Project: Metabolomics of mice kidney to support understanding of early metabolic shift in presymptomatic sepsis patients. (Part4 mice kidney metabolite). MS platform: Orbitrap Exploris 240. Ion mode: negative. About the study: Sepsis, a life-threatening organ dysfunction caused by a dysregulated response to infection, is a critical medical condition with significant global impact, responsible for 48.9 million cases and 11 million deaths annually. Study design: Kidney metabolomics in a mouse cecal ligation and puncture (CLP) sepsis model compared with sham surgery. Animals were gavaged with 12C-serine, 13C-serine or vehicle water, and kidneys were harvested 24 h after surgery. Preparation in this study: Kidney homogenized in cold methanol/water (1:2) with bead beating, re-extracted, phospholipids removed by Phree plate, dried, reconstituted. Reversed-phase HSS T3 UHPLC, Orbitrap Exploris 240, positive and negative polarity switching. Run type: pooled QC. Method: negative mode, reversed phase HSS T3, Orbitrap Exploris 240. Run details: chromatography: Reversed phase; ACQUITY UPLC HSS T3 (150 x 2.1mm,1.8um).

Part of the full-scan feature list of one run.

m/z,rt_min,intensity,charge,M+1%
133.907,9.17,1.5e5,-,-
557.201,9.17,1.0e5,-,-
506.204,9.17,8.5e4,-,-
709.991,9.26,8.0e4,-,-
520.162,9.26,7.9e4,-,-
480.103,9.26,7.7e4,-,-
408.101,9.27,3.4e5,1,19
421.078,9.27,1.3e5,-,-
418.130,9.27,1.2e5,-,-
510.132,9.27,1.1e5,-,-
431.107,9.27,6.0e4,-,-
430.130,9.28,1.3e5,-,-
373.204,9.28,1.1e5,-,-
250.145,9.31,8.4e4,-,-
485.279,9.34,4.0e5,1,31
223.902,9.39,1.0e5,-,-
361.166,9.40,6.8e4,-,-
519.214,9.41,5.9e4,-,-
529.305,9.42,2.7e5,1,30
514.224,9.42,8.3e4,-,-
607.090,9.42,6.0e4,-,-
480.171,9.42,5.9e4,-,-
393.172,9.43,3.1e5,1,23
461.159,9.43,1.2e5,-,-
520.140,9.43,1.1e5,1,34
518.143,9.43,1.1e5,-,-
471.115,9.43,9.6e4,-,-
457.297,9.43,9.5e4,-,-
539.102,9.43,9.4e4,-,-
410.162,9.43,8.9e4,-,-
529.146,9.43,6.6e4,-,-
554.168,9.44,6.3e4,-,-
502.224,9.45,3.2e5,1,25
505.173,9.45,2.5e5,1,33
515.201,9.45,1.6e5,-,-
564.197,9.45,1.1e5,1,39
570.211,9.45,1.1e5,-,-
486.160,9.45,7.8e4,-,-
675.078,9.45,6.7e4,-,-
573.332,9.47,2.0e5,1,36
794.084,9.47,9.6e4,-,-
617.358,9.53,1.0e5,1,35
666.060,9.56,5.9e4,-,-
661.384,9.58,8.5e4,-,-
209.923,9.58,7.4e4,-,-
223.902,9.65,1.1e5,-,-
530.867,9.77,6.0e4,-,-
337.206,9.92,4.2e5,1,14
116.929,9.95,3.4e5,-,-
397.138,9.95,9.8e4,-,-
198.864,9.95,5.9e4,-,-
230.869,9.95,5.8e4,-,-
612.331,9.97,2.0e5,1,24
596.010,9.99,1.8e5,1,47
606.039,10.00,2.7e5,1,44
407.187,10.01,1.4e5,-,-
102.934,10.01,8.3e4,-,-
475.175,10.01,6.0e4,-,-
588.331,10.02,1.5e5,-,-
564.331,10.04,3.0e5,1,24
341.076,10.06,1.8e5,-,-
299.096,10.06,1.3e5,-,-
318.070,10.06,1.2e5,-,-
223.902,10.06,1.2e5,-,-
390.098,10.06,9.8e4,-,-
500.279,10.07,8.3e4,-,-
381.232,10.24,2.6e5,1,24
223.901,10.30,1.1e5,-,-
425.258,10.44,1.4e5,-,-
223.901,10.46,1.2e5,-,-
462.878,10.51,8.7e4,-,-
469.284,10.57,1.1e5,-,-
223.901,10.67,1.2e5,-,-
145.942,10.67,6.9e4,-,-
513.310,10.70,6.1e4,-,-
223.901,10.78,1.1e5,-,-
321.211,10.78,7.5e4,-,-
322.889,10.79,5.8e4,-,-
219.952,10.80,1.3e5,-,-
304.915,10.90,6.1e4,-,-
223.901,10.92,1.1e5,-,-
115.921,10.95,4.2e5,-,-
98.939,10.95,3.2e5,-,-
201.859,10.95,1.1e5,-,-
230.869,10.95,7.2e4,-,-
223.901,11.02,1.2e5,-,-
223.902,11.32,1.1e5,-,-
219.951,11.33,1.2e5,-,-
159.869,11.43,5.8e4,-,-
223.902,11.53,1.2e5,-,-
175.962,11.54,6.9e4,-,-
462.878,11.57,7.2e4,-,-
219.951,11.64,1.2e5,-,-
123.902,11.75,2.4e5,-,-
670.028,11.77,6.5e4,-,-
119.908,11.78,4.5e5,-,-
223.901,11.98,1.4e5,-,-
356.130,12.05,1.0e5,-,-
561.865,12.09,6.2e4,-,-
223.901,12.15,1.4e5,-,-
219.951,12.25,1.2e5,-,-
322.888,12.26,6.0e4,-,-
115.921,12.44,4.0e5,-,-
724.703,12.46,6.2e4,-,-
223.902,12.50,1.4e5,-,-
411.880,12.52,5.9e4,-,-
119.908,12.57,3.6e5,-,-
115.921,12.61,3.6e5,-,-
212.921,12.67,5.8e4,-,-
223.901,12.69,1.1e5,-,-
219.951,12.72,1.3e5,-,-
175.962,12.91,7.1e4,-,-
462.878,12.91,6.7e4,-,-
136.892,12.94,1.2e5,-,-
454.135,13.03,2.9e5,1,17
474.192,13.03,9.0e4,-,-
477.141,13.03,8.8e4,-,-
464.164,13.04,2.0e5,1,26
115.921,13.11,4.1e5,-,-
219.951,13.16,1.1e5,-,-
223.902,13.20,1.2e5,-,-
212.921,13.22,6.4e4,-,-
223.901,13.38,1.2e5,-,-
223.902,13.50,1.4e5,-,-
101.934,13.51,4.5e5,-,-
322.879,13.58,8.2e4,-,-
175.962,13.58,6.8e4,-,-
462.878,13.70,6.7e4,-,-
115.921,13.77,4.2e5,-,-
223.901,13.80,1.2e5,-,-
165.933,13.80,6.5e4,-,-
223.901,13.88,1.1e5,-,-
223.902,14.05,1.4e5,-,-
462.878,14.15,6.1e4,-,-
313.837,14.27,7.0e4,-,-
223.902,14.30,1.2e5,-,-
454.135,14.42,1.4e5,1,25
465.166,14.43,6.2e4,-,-
425.170,14.45,4.4e5,1,31
383.189,14.45,4.0e5,1,35
402.163,14.45,2.6e5,1,27
428.187,14.45,1.0e5,-,-
444.106,14.45,8.2e4,-,-
474.192,14.46,3.2e5,1,23
470.198,14.46,7.3e4,1,46
464.164,14.47,2.1e5,-,-
460.213,14.47,1.7e5,-,-
223.902,14.47,1.2e5,-,-
410.198,14.47,8.9e4,-,-
446.103,14.47,7.6e4,-,-
466.160,14.47,7.3e4,-,-
480.180,14.47,6.1e4,-,-
450.184,14.48,1.4e5,-,-
487.170,14.49,7.2e4,-,-
473.190,14.49,6.5e4,-,-
498.139,14.50,6.5e4,-,-
440.156,14.50,6.2e4,-,-
223.902,14.53,1.2e5,-,-
175.961,14.58,5.9e4,-,-
119.908,14.61,4.6e5,-,-
119.908,14.73,4.4e5,-,-
175.962,14.82,5.8e4,-,-
